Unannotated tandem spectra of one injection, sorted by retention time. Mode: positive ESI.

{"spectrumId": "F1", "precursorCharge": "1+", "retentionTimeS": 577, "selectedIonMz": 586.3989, "mz": [362.3527,431.3001,451.3812,471.3050,487.2548,491.1787,505.4805,512.3047,523.3272,526.2777,538.3684,541.4426,545.2774,550.7273,551.5219,568.3799,569.3636,577.6745], "h": [4,13,4,5,100,4,7,3,17,13,3,7,8,7,5,15,21,4]}

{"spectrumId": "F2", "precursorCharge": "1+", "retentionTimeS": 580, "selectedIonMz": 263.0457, "mz": [133.1558,137.1060,138.1487,149.1712,151.1101,161.1132,193.1830,195.1214,201.0928,203.2617,204.0571,205.1014,207.1459,217.1838,220.9443,227.1488,245.1288,246.0545], "h": [6,14,7,7,7,14,5,6,9,15,15,23,14,6,17,13,100,6]}

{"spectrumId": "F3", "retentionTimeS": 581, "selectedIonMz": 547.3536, "mz": [217.0533,362.3490,405.4201,471.1768,475.3666,484.3596,487.3593,488.2935,491.2644,502.2624,511.3341,515.3259,529.3070,530.4086,538.7436], "h": [3,13,4,22,3,5,20,12,4,45,3,3,53,100,9]}

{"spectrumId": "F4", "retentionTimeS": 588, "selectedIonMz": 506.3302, "mz": [100.1118,115.1524,120.9137,176.9932,195.0013,263.0383,266.7016,320.1253,366.2063,375.1640,376.1745,377.1770,380.3582,382.0374,432.2362,433.2390,461.2195,489.3018], "h": [4,4,4,4,6,4,4,4,6,12,47,68,4,4,29,100,61,44]}

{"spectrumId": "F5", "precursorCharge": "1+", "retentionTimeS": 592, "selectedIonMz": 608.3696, "mz": [267.2922,415.3061,423.4370,476.4144,488.3937,492.4872,502.3781,509.2959,510.4640,532.1236,534.2745,535.5734,545.3967,550.4626,552.4846,563.4092,590.4404,591.3995], "h": [12,9,24,9,11,14,9,11,38,11,9,10,17,21,10,47,62,100]}

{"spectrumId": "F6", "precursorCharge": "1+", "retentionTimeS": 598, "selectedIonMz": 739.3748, "mz": [252.9539,385.1289,439.3056,455.2710,545.3579,553.5809,554.6650,600.3245,607.3922,649.3994,667.3076,677.7723,679.3262,680.2935,681.4357,686.7146,703.2629,721.6077], "h": [36,32,29,27,42,59,46,33,53,28,38,30,89,29,50,27,74,100]}

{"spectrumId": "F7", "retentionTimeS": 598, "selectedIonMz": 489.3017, "mz": [320.1111,321.1141,375.1674,376.1738,377.1767,432.2360,433.2397], "h": [11,12,11,64,100,7,26]}

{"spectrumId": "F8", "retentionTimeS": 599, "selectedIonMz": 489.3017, "mz": [376.1909,377.2108,431.3083,432.3058,433.2740], "h": [7,10,4,30,100]}

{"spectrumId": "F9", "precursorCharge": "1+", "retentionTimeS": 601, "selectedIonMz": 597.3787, "mz": [443.3087,456.3829,481.3212,488.2533,505.1068,515.0182,533.3376,536.9687,538.8611,540.2178,541.3239,552.4922,555.7865,565.4189,571.2856,575.1368,579.3148,580.3270], "h": [18,15,17,15,35,34,18,23,17,39,100,51,16,31,17,15,94,24]}

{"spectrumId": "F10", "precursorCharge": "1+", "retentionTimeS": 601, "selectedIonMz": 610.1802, "mz": [149.0441,167.0549,221.0832,239.0937,266.9979,281.0500,285.0083,299.0602,344.9745,355.0681,400.9826,415.0342,418.9929,425.3241,481.1718], "h": [17,4,27,13,5,15,31,21,5,100,11,10,7,5,5]}

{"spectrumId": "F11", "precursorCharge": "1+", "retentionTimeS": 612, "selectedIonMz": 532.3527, "mz": [319.1082,375.1707,431.2330,487.2952,532.3525], "h": [4,100,79,29,5]}

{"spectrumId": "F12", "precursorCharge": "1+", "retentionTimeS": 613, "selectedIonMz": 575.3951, "mz": [316.3943,319.3820,420.2602,471.4999,477.3939,487.4774,488.3662,490.5863,512.5609,515.5717,517.3399,519.2809,528.3010,530.5352,533.5901,540.2266,557.4010,558.3608], "h": [7,9,8,9,7,18,63,13,15,12,10,15,9,100,10,9,40,14]}

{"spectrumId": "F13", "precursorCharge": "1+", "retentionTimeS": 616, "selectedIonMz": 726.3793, "mz": [177.1356,240.0522,365.3102,376.2093,532.1664,541.5361,544.0326,620.3817,628.4978,666.5461,681.5500,684.4661,688.2913,690.6228,691.5615,708.3195,709.4792,724.6158], "h": [27,34,31,29,32,71,26,28,70,40,55,37,46,58,38,100,41,37]}

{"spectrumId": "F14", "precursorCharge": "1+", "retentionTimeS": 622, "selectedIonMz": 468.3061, "mz": [184.0400,423.3747,450.3091,451.3538], "h": [100,8,71,10]}

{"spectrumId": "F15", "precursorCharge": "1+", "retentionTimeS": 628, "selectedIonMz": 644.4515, "mz": [158.1842,459.1891,481.2199,487.3922,539.3763,540.2974,542.3948,546.4098,547.4932,552.3894,581.3550,584.3630,585.3116,586.4511,599.3892,600.3140,626.3824,627.4907], "h": [7,21,9,10,20,21,8,9,9,10,23,13,29,17,29,9,36,100]}

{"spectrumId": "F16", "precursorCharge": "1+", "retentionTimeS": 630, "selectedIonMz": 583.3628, "mz": [376.1743,454.9536,479.2969,481.2063,482.2157,510.3777,520.6604,523.2930,524.4587,525.3106,526.4084,527.2651,538.3326,547.4830,548.4734,565.4033,566.3414,574.9789], "h": [9,11,8,50,98,9,14,14,19,100,20,31,38,19,11,85,16,9]}

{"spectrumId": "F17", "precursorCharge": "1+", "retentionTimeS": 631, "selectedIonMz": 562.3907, "mz": [168.9591,197.1407,237.1109,305.2883,377.3866,421.3571,449.1884,457.2745,487.3712,489.2953,499.1576,502.3034,517.2836,518.2730,531.7320,535.2216,544.3577,545.4587], "h": [15,14,16,14,13,19,46,14,100,20,24,24,75,19,14,13,57,76]}

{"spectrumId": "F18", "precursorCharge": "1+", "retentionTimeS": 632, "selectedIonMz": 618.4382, "mz": [132.0864,291.2524,441.3941,447.2575,477.4650,520.3732,529.1712,537.1729,545.4165,546.3812,555.4030,559.4844,560.3807,573.3774,574.3148,583.4268,600.3414,601.4230], "h": [10,5,5,11,6,10,9,5,7,8,20,7,61,100,11,4,35,15]}

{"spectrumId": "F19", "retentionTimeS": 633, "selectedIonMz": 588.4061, "mz": [321.8672,425.3341,467.7478,482.3689,487.3705,489.3397,507.5309,522.5045,525.4304,528.4536,529.1727,531.1860,543.3984,545.3645,547.2803,553.5266,570.3464,571.3787], "h": [18,18,19,16,24,61,47,49,68,26,18,27,100,15,15,22,69,57]}

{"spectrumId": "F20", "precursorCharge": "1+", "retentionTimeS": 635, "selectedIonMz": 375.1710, "mz": [263.0457,319.1083,375.1707], "h": [51,100,54]}

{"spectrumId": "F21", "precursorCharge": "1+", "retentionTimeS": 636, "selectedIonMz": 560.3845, "mz": [222.0549,235.1763,267.1068,302.2681,322.2334,388.4139,444.3874,467.4002,479.2368,487.3093,497.2605,500.2473,502.4443,509.3074,515.2859,525.2478,542.2357,543.3590], "h": [16,12,15,14,24,35,13,12,17,38,26,15,12,20,56,26,100,57]}

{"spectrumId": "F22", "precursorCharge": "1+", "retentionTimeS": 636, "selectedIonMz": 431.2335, "mz": [98.9838,208.9518,210.9490,263.0455,319.1081,375.1705], "h": [38,6,4,10,61,100]}

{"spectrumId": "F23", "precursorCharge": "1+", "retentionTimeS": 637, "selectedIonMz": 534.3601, "mz": [195.0013,288.9072,300.9060,319.1037,320.1111,321.1132,340.2904,347.9216,375.1706,376.1735,377.1766,432.2356,433.2386,474.8703,489.3005,492.8789], "h": [5,9,7,5,14,11,4,4,20,82,100,16,30,7,5,3]}

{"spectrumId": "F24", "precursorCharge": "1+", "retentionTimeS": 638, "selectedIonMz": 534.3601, "mz": [432.2754,433.2746,488.3775,489.3342,489.9373], "h": [12,21,30,100,6]}

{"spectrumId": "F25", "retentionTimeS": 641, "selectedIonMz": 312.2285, "mz": [98.9838,155.0461,190.2224,190.9145,211.1071,265.3226,284.2928,294.8698,299.7687,306.2852], "h": [100,13,6,6,11,6,21,6,6,7]}

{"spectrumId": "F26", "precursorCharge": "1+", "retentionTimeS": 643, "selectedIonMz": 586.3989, "mz": [201.1642,265.0737,395.2463,435.3556,455.9853,465.3037,487.3178,505.4613,523.2997,526.3560,529.1293,541.4339,545.5453,551.3757,568.3548,569.3771,570.1429], "h": [5,4,3,15,3,3,18,5,14,5,6,6,4,6,21,100,5]}

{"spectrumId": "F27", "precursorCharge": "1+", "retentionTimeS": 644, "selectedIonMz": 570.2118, "mz": [215.1457,311.3401,371.3679,385.3385,398.2822,443.4902,449.2431,461.4975,465.4256,483.4124,489.4891,507.3508,510.0612,525.4827,534.0971,535.4520,552.2939,553.3817], "h": [3,5,4,52,4,3,45,4,11,8,6,20,5,14,4,4,73,100]}

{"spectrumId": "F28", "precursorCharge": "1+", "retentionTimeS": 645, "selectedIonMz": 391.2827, "mz": [113.0820,149.0105,167.0453,261.1478,279.1434,373.3319], "h": [31,94,18,22,100,11]}

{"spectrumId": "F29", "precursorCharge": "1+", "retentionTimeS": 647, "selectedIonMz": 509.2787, "mz": [227.1371,308.2839,337.3427,355.3360,377.4003,417.2669,433.1555,446.3958,448.8094,449.4495,451.6618,453.2861,463.3731,464.3423,473.4329,490.5746,491.3871,492.5286], "h": [11,10,21,13,10,9,12,19,13,10,14,35,20,78,9,27,100,15]}

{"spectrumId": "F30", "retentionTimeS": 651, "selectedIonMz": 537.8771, "mz": [149.0441,167.0543,281.0496,282.0504,283.0468,299.0606,300.0609,301.0576,304.9026,322.9134,360.8379,416.0352,417.0327,419.8505,435.8448,436.8536,453.8551,478.8628], "h": [17,4,17,9,12,20,12,16,14,26,14,12,14,55,8,9,12,100]}

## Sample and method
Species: Mus musculus
Acquired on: LTQ Orbitrap Velos Pro
Sample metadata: material: lung; method: lipidomics LC-MS/MS positive mode, LTQ Orbitrap Velos Pro; time: 7 days
Project: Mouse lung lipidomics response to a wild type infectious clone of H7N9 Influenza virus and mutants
